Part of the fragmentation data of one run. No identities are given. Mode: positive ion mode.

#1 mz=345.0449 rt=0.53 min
   mass/charge           Int.
       91.1098            101
       98.9797             55
      100.8885            100
      101.1043             96
      135.0281            428
      136.0597            152
      146.1087             86
      150.0517             83
      152.0547           1000
      153.0418             96

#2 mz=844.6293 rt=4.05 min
   mass/charge           Int.
      187.1065            425
      228.1647            449
      229.1597            425
      278.1445            480
      338.2525            496
      414.1966            449
      427.8484            512
      465.7414            551
      543.1301            480
      544.2936           1000
      585.3469            543
      618.8942            543
      686.2805            551
      700.2870            441
      758.1934            409
      784.5114            520
      828.3078            464
      844.6330            866

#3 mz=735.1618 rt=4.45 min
   mass/charge           Int.
      120.0734             35
      168.0403             34
      195.0338             35
      228.0341             36
      283.0664             50
      285.0852            112
      285.1405             44
      301.0616             50
      328.9471             35
      332.0791             87
      351.8783             36
      361.0623             49
      370.0204             44
      379.0756           1000
      380.0747            235
      381.0721             73
      383.1632             38
      406.2250             37

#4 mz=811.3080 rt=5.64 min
   mass/charge           Int.
      134.9984             45
      153.0643             43
      184.0759             38
      185.0752             47
      223.1923             41
      283.1027             43
      359.0625             36
      386.1842             42
      409.1655             44
      409.2349             38
      425.1352           1000
      425.2063             39
      426.1419            237
      427.1369            148
      428.0536             50
      554.6752             58
      598.7592             43
      640.9001             39

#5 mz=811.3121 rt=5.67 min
   mass/charge           Int.
      151.0103             85
      176.0622             81
      184.0726             97
      225.8465             82
      238.1109             79
      310.7563             88
      385.0680             79
      409.1648             79
      425.1358           1000
      426.0287             91
      426.1401            391
      427.1447            137
      524.9844             91
      589.9683             94
      595.2333             88
      678.9572             90
      737.2443             85
      803.7255             90

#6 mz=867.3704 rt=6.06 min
   mass/charge           Int.
      125.0288             59
      134.0161             57
      194.0130             61
      306.1299             64
      330.9611             64
      422.1266             62
      437.1975            125
      438.3679             65
      453.1658           1000
      454.0259             58
      454.1698            235
      454.2434             86
      456.1873            123
      467.9912             60
      565.7881             57
      595.8678             81
      627.5877             73
      689.9142             70

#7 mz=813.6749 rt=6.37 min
   mass/charge           Int.
      140.0618            167
      146.9834            219
      151.0370            141
      181.0942            129
      182.2222            119
      184.0726           1000
      185.0765            179
      261.1424            145
      297.0954            150
      386.9697            131
      414.9043            126
      419.0000            133
      421.0738            157
      517.0477            133
      634.2591            148
      648.9773            141
      651.8519            141
      719.9816            136

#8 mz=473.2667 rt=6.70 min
   mass/charge           Int.
      120.9630             49
      146.0005             49
      146.0173             56
      162.9485             56
      195.0019             53
      232.9517             45
      313.2735            144
      323.2603             46
      326.1654             54
      351.9933             43
      353.2668            129
      386.9854             43
      410.1724             49
      410.9619             62
      412.1717             44
      415.2196            145
      433.2329           1000
      434.2375             56

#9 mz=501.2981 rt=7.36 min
   mass/charge           Int.
       90.0576             35
      120.9633             36
      129.1048             34
      133.0906             39
      140.0687             34
      145.9954             56
      176.9897             55
      336.2948             34
      341.2991            134
      342.3085             34
      359.2073             42
      443.2535            178
      461.2631           1000
      462.2670            134
      463.1739             43
      477.2341             36
      498.3670             69
      499.3730             41

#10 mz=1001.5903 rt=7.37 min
   mass/charge           Int.
      104.1127            157
      268.8795            135
      339.1736            138
      466.3109            135
      504.3110            186
      504.3428            135
      520.2693            314
      524.3705           1000
      525.3716            292
      526.2839            338
      582.2377            133
      591.5371            142
      739.4841            140
      860.1121            135
      897.4955            150
      941.6185            145
      942.5337            196
     1001.5775            256

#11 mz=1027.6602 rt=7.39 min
   mass/charge           Int.
      104.1020            202
      129.0980             89
      184.0724             87
      229.1561             91
      296.1261             97
      384.2210            105
      487.2776            249
      489.2827            122
      505.8797             81
      524.3671            164
      546.3500           1000
      546.4272             87
      546.4787             91
      547.3541            289
      548.3597            127
      570.3456            115
      839.6494             81
      859.5000             83

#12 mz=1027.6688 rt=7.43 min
   mass/charge           Int.
      104.1037            191
      198.9732            177
      340.2806            112
      452.4435            114
      488.2794            114
      499.2715            107
      537.5014            119
      546.3501           1000
      546.4656            103
      547.3654            296
      548.3633            156
      632.6232            105
      670.3184            133
      716.3751            128
      743.3663            114
      754.4423            105
      786.2040            112
      980.4424            114

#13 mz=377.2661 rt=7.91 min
   mass/charge           Int.
       95.0780            219
      108.0662            260
      135.0052            236
      142.0757            228
      149.0669            232
      175.0934            317
      182.0262            358
      182.0792           1000
      183.0827            187
      184.0785            228
      184.9776            199
      195.0906            264
      197.1071            191
      198.0655            183
      209.0952            191
      232.0755            183
      236.2307            215
      264.2643            281

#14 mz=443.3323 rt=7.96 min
   mass/charge           Int.
      137.0478            124
      145.0459            153
      162.1347            130
      176.0653             77
      205.1414            104
      224.0630            161
      230.2107            120
      240.1516            124
      314.0409            106
      320.0192             79
      334.3583             92
      341.2087            108
      342.2339             92
      355.2263             90
      387.1140             98
      440.4597             90
      441.2416             96
      443.3363           1000

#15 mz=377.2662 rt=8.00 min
   mass/charge           Int.
      121.0640            279
      123.8424            432
      151.0369            295
      157.0993            295
      174.9435            253
      182.0824           1000
      182.1136            326
      184.0684            316
      194.0102            290
      195.0939            490
      196.0962            374
      209.1021            247
      231.0591            326
      252.8978            347
      279.1859            342
      293.8081            295
      336.1930            321
      374.3377            279

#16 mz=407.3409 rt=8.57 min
   mass/charge           Int.
      115.0829             60
      123.1220             55
      149.1321             56
      150.9413             62
      163.1460             71
      178.1312             61
      184.0722            480
      185.0719             73
      230.1440             61
      243.2169             66
      250.1230             59
      262.2532             66
      264.2652            214
      306.1746             60
      321.2039             64
      396.3199             59
      405.3475             72
      407.3403           1000

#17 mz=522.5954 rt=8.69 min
   mass/charge           Int.
       95.0779            138
      123.1288            117
      140.0639            110
      149.1396            117
      162.0486            106
      184.0720            112
      210.1197             96
      244.9190            104
      270.3123            173
      273.0943            137
      285.2939            127
      324.0143             92
      339.2980            117
      375.2918             98
      453.6866            110
      467.2471            100
      520.6105             96
      522.5953           1000

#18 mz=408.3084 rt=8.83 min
   mass/charge           Int.
       91.0508            171
      121.0990            145
      125.0019            316
      150.0929            258
      182.0815            255
      183.0896            287
      184.0721           1000
      185.0777            205
      197.1210            152
      206.1507            267
      228.2033            176
      250.1765            231
      262.2453            145
      264.2676            764
      265.2728            308
      297.9078            147
      361.3182            183
      391.2122            157

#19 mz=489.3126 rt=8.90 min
   mass/charge           Int.
       97.0637            125
      105.0642             93
      141.0684            121
      159.1193            100
      163.1466             84
      166.0925             96
      183.0660             98
      199.0015             87
      200.9975             93
      237.1395            101
      251.0491             87
      318.2442            103
      319.1350             89
      364.1737            101
      370.3338            121
      426.3037            103
      451.2946            132
      489.3137           1000

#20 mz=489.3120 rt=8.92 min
   mass/charge           Int.
      103.0524             82
      120.0884            119
      121.0685            102
      160.0784            107
      177.1619             90
      180.9899             74
      187.0981             91
      192.0577             80
      204.0639             80
      219.1685            130
      238.0953             97
      240.1426            104
      268.1860             93
      370.2607             85
      409.1704            107
      430.1495             77
      443.3352             91
      489.3128           1000

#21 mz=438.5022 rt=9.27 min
   mass/charge           Int.
      101.0681             95
      111.0793            169
      124.1213            145
      133.0627             97
      159.0337             97
      186.1800            101
      214.2141            145
      252.1522            103
      268.2997            214
      280.3004            119
      294.3126             99
      327.2976            185
      328.3155            121
      336.3569             93
      350.2979            129
      379.1840            119
      396.2018            103
      438.5055           1000

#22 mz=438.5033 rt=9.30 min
   mass/charge           Int.
      103.1190             93
      112.0769            117
      113.1443             79
      124.0881            119
      125.0022            103
      144.9813             91
      163.0550             97
      184.1648             86
      214.2201             86
      214.2521            110
      215.2163             80
      218.0838             91
      280.2932             83
      320.1509             77
      327.3151             77
      419.2686             93
      436.3935             96
      438.5063           1000

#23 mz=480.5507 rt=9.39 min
   mass/charge           Int.
       85.1003            124
      135.1116             82
      184.0697            149
      186.9025            105
      240.2721             82
      254.2783             89
      256.3022            116
      258.2785             93
      283.3135            100
      316.1091             84
      339.2804             84
      341.3010             86
      411.3489             96
      436.3438             88
      450.9818             82
      462.5033             88
      464.5277            109
      480.5488           1000

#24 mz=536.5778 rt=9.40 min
   mass/charge           Int.
       86.0953            190
      112.9013            167
      116.1041            150
      117.0880            167
      191.2047            155
      242.2823            175
      259.1738            160
      264.2668            223
      265.2707            162
      282.2782            259
      284.2941            330
      298.3475            195
      335.1299            167
      394.3408            150
      495.5343            152
      498.4193            190
      505.5186            152
      536.5790           1000

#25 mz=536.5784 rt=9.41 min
   mass/charge           Int.
      104.9989            138
      158.9687            145
      187.1470            136
      201.9623            164
      226.1750            138
      245.0439            141
      264.2710            143
      264.2969            141
      281.2893            152
      282.2798            279
      284.2965            141
      285.0896            157
      285.3027            136
      323.1530            136
      383.1936            150
      386.7664            168
      522.5165            173
      536.5764           1000

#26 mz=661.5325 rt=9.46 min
   mass/charge           Int.
      111.1150            392
      184.0699            420
      188.1055            470
      221.1476            475
      227.1268            414
      264.2697            961
      265.2721            470
      280.2668            895
      313.2722           1000
      353.2275            520
      502.4983            492
      507.4030            420
      520.5040            890
      523.4758            486
      551.3301            475
      552.3217            425
      553.3478            420
      659.5224            425

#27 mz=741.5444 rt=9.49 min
   mass/charge           Int.
       95.0827            167
      164.0063            159
      184.0715            720
      263.2456            123
      265.2533            167
      558.4817            179
      577.5135            157
      599.4973            227
      601.5239            174
      603.5310           1000
      603.6315            154
      604.5325            213
      605.5368            154
      680.5059            140
      681.4933            156
      682.4756            262
      683.5044            150
      741.5466            241

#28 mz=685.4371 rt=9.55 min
   mass/charge           Int.
       95.0837            121
      111.0751            112
      120.9655            129
      131.0842            119
      269.2284            119
      277.2156            113
      311.3130            112
      333.2105            117
      339.2878            194
      340.2801            117
      466.9120            123
      493.3835            269
      548.4927            133
      552.3204            187
      590.4594            127
      681.4960            127
      682.1552            119
      685.4369           1000

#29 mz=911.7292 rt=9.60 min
   mass/charge           Int.
      124.0917            170
      174.1292            157
      184.0810            147
      235.0070            215
      247.1586            175
      257.8406            178
      284.0000            154
      305.9759            241
      318.2060            144
      336.2256            152
      383.3410            147
      481.3867            149
      768.6000            183
      782.5932            201
      795.6175            215
      908.6846            251
      909.7173            584
      911.7303           1000

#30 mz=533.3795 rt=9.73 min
   mass/charge           Int.
      113.0912            221
      140.0685            225
      153.0466            229
      180.0973            229
      268.3058            237
      284.2942            248
      336.3634            233
      341.2926            248
      354.3833            225
      361.1877            370
      445.0477            263
      495.1833            229
      495.3012           1000
      495.3868            252
      496.2989            534
      516.9968            294
      531.4781            382
      533.3793            645

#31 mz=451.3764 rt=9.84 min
   mass/charge           Int.
       89.0588            700
      115.9614            562
      129.0801            762
      129.8537            625
      168.0787            725
      170.9646            550
      203.0231            525
      263.1347            750
      299.0276            900
      309.3349            637
      312.2893            588
      349.1793            575
      366.3388            600
      379.4398           1000
      394.3485            862
      409.1744            550
      449.2060            825
      449.4547            775

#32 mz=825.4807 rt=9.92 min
   mass/charge           Int.
      104.1246            104
      132.0990             96
      135.1207             75
      155.0825             84
      164.0081             85
      184.0717           1000
      189.8844            111
      264.2688             90
      264.2945             99
      305.9798            412
      306.2724             80
      521.5046             78
      626.8854             85
      648.5005             78
      648.6394             86
      766.5725            104
      821.6056            129
      825.4733            223

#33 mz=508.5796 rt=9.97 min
   mass/charge           Int.
       89.0793             76
       95.0838             73
      182.8961             93
      191.1823             84
      201.1492             79
      240.2747             80
      256.2725             74
      270.3092             80
      279.1327             81
      282.3168            111
      284.2943             89
      409.3509             73
      439.0214            104
      445.8538             81
      447.3073             76
      468.1716             91
      506.2376             79
      508.5797           1000

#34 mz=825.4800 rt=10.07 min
   mass/charge           Int.
       80.0497            162
       87.0402            145
      161.1362            162
      164.0818            187
      184.0702           1000
      252.2623            225
      264.2704            221
      278.2463            145
      305.9788            874
      306.9820            286
      307.9791            143
      424.3180            164
      648.6168            147
      683.5780            149
      764.5463            164
      766.5765            263
      821.5871            183
      825.4913            248

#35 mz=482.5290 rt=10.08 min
   mass/charge           Int.
       83.0802            137
      123.1155            141
      175.0353            113
      237.1908            126
      240.0990            141
      255.2867            133
      258.2811            109
      269.3033            111
      282.3087            128
      286.2986            109
      322.3488            109
      341.2965            122
      368.3547            139
      447.3112            111
      462.5450            128
      464.5209            276
      480.5468           1000
      482.5282            298

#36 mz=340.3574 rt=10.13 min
   mass/charge           Int.
       88.0718            138
       90.0803             84
      107.0560            114
      121.0619            105
      184.0703            122
      213.2029            112
      214.0993            120
      231.1407            187
      258.0930             95
      264.2612            150
      265.1376             80
      268.2933            107
      279.1361             99
      296.1532            262
      296.2906             86
      297.3008            211
      338.2811            103
      340.3558           1000

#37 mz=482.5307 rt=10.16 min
   mass/charge           Int.
       87.0405            125
      105.0675            104
      111.9802            106
      140.0996            118
      244.1333            133
      254.2919            143
      257.2670             98
      258.2739            100
      280.3022            172
      284.2883            118
      286.3203            112
      332.0186            133
      382.3734            123
      415.2816            119
      464.5067            106
      465.5239            131
      480.5516           1000
      482.5330            428

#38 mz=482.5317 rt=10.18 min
   mass/charge           Int.
       88.0711            128
      118.0538            124
      151.0983            106
      184.8834            122
      187.1827            110
      226.2509            259
      251.1059            106
      254.2838            312
      255.2463            110
      281.3065            106
      283.3239            104
      411.2244            116
      426.2136            103
      441.2966            137
      464.5180            147
      479.3839            108
      480.5475           1000
      482.5308            700

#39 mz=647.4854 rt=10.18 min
   mass/charge           Int.
      171.1053            153
      184.0714            185
      206.0313            110
      207.1056            137
      245.2217            133
      247.9750            110
      264.2648            567
      265.1447            131
      284.2951            151
      328.2443            110
      335.2233            124
      366.3342            135
      386.2863            131
      393.2682            126
      487.8254            151
      603.5316            113
      645.4695            421
      647.4842           1000

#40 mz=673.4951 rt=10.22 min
   mass/charge           Int.
       87.0424            119
      146.9840            197
      149.1303            220
      155.0052            134
      163.1492            138
      249.1126            117
      261.2295            136
      277.1442            119
      294.0370            113
      319.2426            153
      337.2771            130
      517.5323            125
      575.5006            310
      575.6038            132
      601.6234            134
      670.4740            113
      671.4892            563
      673.5002           1000

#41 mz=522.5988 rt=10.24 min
   mass/charge           Int.
       85.1004             34
      176.0607             12
      200.0013             13
      235.1542             14
      254.2852             19
      268.2942             14
      270.3151             40
      271.3171             13
      423.3951             16
      487.3650             15
      494.5358             15
      502.5028             16
      504.5261             16
      519.5623             13
      520.4205             23
      520.4948             18
      520.5771             37
      522.5995           1000

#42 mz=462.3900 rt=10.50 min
   mass/charge           Int.
      119.0880            229
      123.1198            286
      154.9634            221
      179.0237            229
      199.0988            316
      214.2457            403
      220.1077            212
      242.2875            428
      255.0991            242
      296.2899            338
      336.1084            216
      420.3444            424
      421.3393            407
      434.1940            216
      443.5055            216
      458.8196            264
      459.3989            260
      462.3882           1000

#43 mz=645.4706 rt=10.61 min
   mass/charge           Int.
       95.0818            163
      126.0511            130
      140.1393            135
      165.0995            133
      177.1140            170
      212.0317            149
      217.7960            158
      241.9447            135
      335.2185            305
      351.2807            119
      389.2383            273
      427.1280            130
      444.3690            119
      458.1181            119
      522.5947            119
      565.8162            142
      643.6464            124
      645.4742           1000

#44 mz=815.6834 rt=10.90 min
   mass/charge           Int.
      151.1516             83
      184.0725           1000
      185.0758            194
      207.9978            108
      247.2379             99
      264.2693            156
      265.2700            133
      288.2024             98
      320.2076             93
      521.3230             83
      604.6132             94
      616.6176            130
      617.6045             95
      618.5977            205
      634.6175            186
      812.5931            102
      812.6364             83
      813.6216             80

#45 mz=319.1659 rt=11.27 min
   mass/charge           Int.
      105.0663            134
      108.0665            177
      118.8804             94
      187.0903             94
      200.0771            112
      212.0956            104
      213.1128            350
      214.1158            151
      236.1123            112
      237.1182            114
      238.1141             94
      249.0060            100
      261.1107            165
      264.1422            122
      273.1544            108
      278.1378            151
      287.1143            120
      319.1691           1000

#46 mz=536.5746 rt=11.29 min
   mass/charge           Int.
       85.0981             30
       88.0706             29
      142.8227             29
      254.2867             27
      266.2969             30
      281.2914             38
      282.2788            112
      283.2813             62
      284.2333             27
      284.2934             68
      285.2954             72
      298.9839             29
      299.3000             78
      300.2860             30
      396.4302             31
      473.7399             28
      482.5159             29
      536.5767           1000

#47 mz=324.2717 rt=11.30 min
   mass/charge           Int.
       98.9565            104
       99.0118            392
      112.0206            124
      113.0209            114
      126.0400            132
      136.0717            102
      147.1142            106
      173.0419            118
      173.1151            100
      186.2202            110
      187.0784            114
      193.9930            122
      237.1843            108
      239.1170            102
      260.1851            148
      266.0959            120
      322.3105            124
      324.2703           1000

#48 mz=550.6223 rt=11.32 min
   mass/charge           Int.
      124.1139            106
      135.1222            110
      167.0508            101
      202.0542            129
      205.0805            149
      228.2260            102
      254.2796            132
      264.2664            102
      282.3122            182
      287.1051            106
      298.3557            104
      352.3154            114
      395.4717             97
      437.1383            121
      497.5373            108
      507.3492            104
      513.2858            106
      550.6224           1000

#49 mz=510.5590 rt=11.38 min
   mass/charge           Int.
       85.0981             80
      144.1014             72
      235.0248             77
      236.2360            115
      252.2673            129
      254.2852            184
      264.2652            395
      265.2632             85
      270.2825             70
      282.2795             69
      284.3306            157
      286.3000            116
      408.7765             72
      469.3701             72
      492.5425            182
      508.2827             77
      508.5786           1000
      510.5578            235

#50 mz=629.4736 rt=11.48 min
   mass/charge           Int.
      135.0742            160
      162.0534            130
      176.0624            135
      191.1381            128
      257.2500            162
      317.2084            423
      318.2143            229
      319.2245            130
      337.2684            142
      339.2756            128
      373.2363            147
      374.2446            150
      394.3632            135
      559.4958            140
      586.4272            145
      588.5232            160
      615.5285            130
      629.4741           1000

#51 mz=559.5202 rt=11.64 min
   mass/charge           Int.
       90.9734            128
      147.1149            100
      162.0415            115
      265.2483            122
      277.1939            135
      286.9930            128
      295.8910            111
      299.9983            141
      322.3445            169
      370.3530            122
      371.0228            111
      383.7781            103
      469.3953            113
      501.9409            135
      514.4122            111
      556.5709            147
      557.5073            105
      559.5176           1000

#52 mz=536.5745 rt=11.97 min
   mass/charge           Int.
       82.0614            142
      176.0625            126
      187.9879            122
      235.1317            129
      249.1588            118
      252.2520            211
      254.2808            303
      255.2962            174
      264.2637            122
      271.2478            120
      283.2967            131
      284.2993            124
      308.3246            131
      359.2123            203
      415.4463            118
      447.4373            142
      493.5569            129
      536.5759           1000

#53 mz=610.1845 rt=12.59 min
   mass/charge           Int.
      147.0661            145
      149.0416            373
      184.0756            114
      221.0845            293
      240.0928            113
      252.2658            150
      258.8759            110
      266.9980            110
      281.0533            273
      282.0471            138
      299.0607            285
      326.9624            174
      355.0675           1000
      356.0682            424
      400.9879            125
      416.0318            128
      420.0001            200
      420.9917            114

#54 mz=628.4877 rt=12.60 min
   mass/charge           Int.
      123.1131             27
      176.0570             39
      178.0621             34
      230.9860             28
      257.2371             33
      299.2536             30
      313.2740             31
      450.9886             26
      464.5389             29
      525.3877             29
      528.5045             27
      560.4996           1000
      561.5040            621
      562.4440             31
      562.5120            121
      564.6350             28
      610.5571             29
      626.6494             31

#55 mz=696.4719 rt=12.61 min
   mass/charge           Int.
      104.0088             54
      163.0850             35
      270.2629             43
      311.2880             40
      365.9953             49
      403.3872             35
      559.5248             39
      560.5015           1000
      560.5794             40
      561.5049            336
      562.5110            135
      563.4911             36
      563.5288             47
      565.0494             35
      575.4961             48
      576.4983             65
      597.4852             49
      694.6269            100

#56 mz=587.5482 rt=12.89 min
   mass/charge           Int.
       80.9433             91
      226.9614             93
      244.9842            103
      265.2797            117
      274.2057             93
      379.0712            125
      386.9649             93
      394.0911            130
      415.4017             95
      472.3699            103
      492.4181            101
      508.5791            117
      525.2515            115
      584.5997            158
      585.4844             93
      585.6961            103
      585.8116            113
      587.5465           1000

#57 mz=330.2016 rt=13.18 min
   mass/charge           Int.
       73.9297            137
       83.0581            259
       91.0501            155
      107.0565            137
      124.0844           1000
      125.0682            382
      127.9008            153
      136.1109            157
      148.0854            803
      161.1129            146
      165.1109            500
      185.0821            188
      194.0784            139
      229.1184            141
      230.1386            475
      239.1164            141
      240.2655            155
      274.1388            160

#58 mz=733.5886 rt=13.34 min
   mass/charge           Int.
       98.0905             93
      125.1332             83
      138.0550             82
      140.0689             90
      165.1558             87
      184.0721           1000
      185.0800            140
      306.8919             82
      313.9704             89
      348.9225             87
      387.2899            106
      467.3159             98
      520.5109             96
      524.4641             96
      589.5320            125
      589.5708             86
      591.5398            111
      664.4065             96

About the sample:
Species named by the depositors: Homo sapiens
MS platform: maXis
Preparation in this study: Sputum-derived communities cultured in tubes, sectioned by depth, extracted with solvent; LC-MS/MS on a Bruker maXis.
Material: sputum culture section
Treatment: tobramycin
Project: 3D WinCF Tubes
